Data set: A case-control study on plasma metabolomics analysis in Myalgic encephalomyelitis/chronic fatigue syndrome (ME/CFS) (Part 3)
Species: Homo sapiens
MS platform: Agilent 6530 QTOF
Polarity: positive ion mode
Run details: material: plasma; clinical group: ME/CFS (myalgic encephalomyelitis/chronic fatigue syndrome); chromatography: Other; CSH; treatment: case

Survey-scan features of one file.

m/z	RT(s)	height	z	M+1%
1432.278	681	3.2e3	-	-
778.739	681	9.5e3	-	-
200.075	681	3.2e3	-	-
1380.240	681	2.8e3	1	103
281.262	681	2.6e3	-	-
764.724	682	8.3e3	1	70
750.695	682	8.1e3	1	51
740.725	682	5.0e3	-	-
866.817	682	2.6e3	-	-
494.404	682	2.2e3	-	-
178.120	682	2.2e3	-	-
749.692	682	8.1e3	-	-
727.642	682	7.5e3	1	68
256.819	682	4.2e3	-	-
1433.284	682	3.3e3	1	68
670.648	682	3.2e3	-	-
269.248	682	2.5e3	-	-
754.741	683	6.3e3	-	-
779.743	683	5.5e3	-	-
726.708	683	3.2e3	-	-
258.097	683	2.8e3	-	-
743.607	683	2.5e3	-	-
265.141	683	2.1e3	-	-
236.167	684	5.0e3	-	-
794.760	684	4.6e3	-	-
300.149	684	4.3e3	-	-
741.731	684	3.7e3	-	-
918.853	684	2.9e3	-	-
924.022	684	2.8e3	-	-
159.027	684	2.8e3	-	-
894.844	684	2.5e3	-	-
314.779	684	2.2e3	-	-
892.827	684	4.0e3	1	78
230.141	684	2.9e3	-	-
283.262	684	2.6e3	-	-
199.173	684	2.4e3	-	-
671.647	684	2.3e3	-	-
390.282	685	2.7e3	-	-
593.955	685	2.5e3	-	-
140.903	685	3.1e3	-	-
